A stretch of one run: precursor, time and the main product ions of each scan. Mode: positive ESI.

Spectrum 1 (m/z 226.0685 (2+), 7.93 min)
Tall, above 50% of base peak: 226.068
Short, below 10%: 208.091; 96.045; 110.072; 180.097; 111.075; 196.090; 82.053; 209.092; 198.106; 81.046; 85.066; 83.056; 70.066

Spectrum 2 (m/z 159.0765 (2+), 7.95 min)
Tall, above 50% of base peak: 70.066; 113.071
Medium, 10-50%: 116.071; 159.076; 131.082
Short, below 10%: 114.055; 68.050; 141.065

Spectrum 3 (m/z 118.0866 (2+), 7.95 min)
Tall, above 50% of base peak: 118.087
Medium, 10-50%: 58.066; 59.074
Short, below 10%: 72.082

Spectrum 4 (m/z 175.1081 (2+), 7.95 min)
Tall, above 50% of base peak: 129.102; 72.082; 118.087
Medium, 10-50%: 175.109
Short, below 10%: 55.055; 157.096

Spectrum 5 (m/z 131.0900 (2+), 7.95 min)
Tall, above 50% of base peak: 85.085; 131.090
Medium, 10-50%: 84.081
Short, below 10%: 85.048; 83.069

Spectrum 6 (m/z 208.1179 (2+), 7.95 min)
Tall, above 50% of base peak: 162.055; 190.107
Medium, 10-50%: 148.097; 67.055; 172.097; 208.118; 95.050; 130.086; 60.045; 112.076; 113.060; 190.051
Short, below 10%: 144.045; 56.050

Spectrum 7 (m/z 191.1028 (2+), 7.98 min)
Tall, above 50% of base peak: 85.065; 128.071; 84.082; 145.099; 191.105
Medium, 10-50%: 67.055; 148.097; 57.071; 174.076; 102.092; 117.070; 163.076
Short, below 10%: 84.045; 85.186

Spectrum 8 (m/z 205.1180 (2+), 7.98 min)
Tall, above 50% of base peak: 187.080
Medium, 10-50%: 146.081; 205.118; 84.045; 85.048; 143.053; 131.054
Short, below 10%: 130.050; 115.059; 68.050; 128.071; 69.054; 100.076; 142.050

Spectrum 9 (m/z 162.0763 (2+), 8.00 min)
Tall, above 50% of base peak: 126.055; 144.066
Medium, 10-50%: 84.045; 116.071; 98.061; 116.107; 162.077; 101.024
Short, below 10%: 55.019; 62.061; 56.050; 130.050; 102.056; 55.055

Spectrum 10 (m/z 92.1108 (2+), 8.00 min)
Tall, above 50% of base peak: 92.111; 74.087
Medium, 10-50%: 61.065
Short, below 10%: 62.073; 89.139; 107.881; 86.364; 85.404; 81.463; 85.136; 78.039; 96.227; 77.943; 74.615

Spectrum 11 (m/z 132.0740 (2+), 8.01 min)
Tall, above 50% of base peak: 86.097
Medium, 10-50%: 69.071

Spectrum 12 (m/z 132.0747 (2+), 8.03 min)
Tall, above 50% of base peak: 86.097
Medium, 10-50%: 69.071

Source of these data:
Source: Homo sapiens
Acquired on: Thermo Q Exactive HF hybrid Orbitrap
Study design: Global polar stool metabolomics in children at high risk of peanut allergy, comparing those who developed peanut allergy with those who stayed tolerant. Stool was sampled in infancy and again in mid-childhood from the same children.
This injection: time: infancy; material: feces; clinical group: not peanut allergic (tolerant); allergic infant: Tolerant infant; chromatography: HILIC; SeQuant ZIC-pHILIC (150 x 2.1 mm,5um)
Title: Stool global metabolite levels in peanut allergy (Part 2)
Repository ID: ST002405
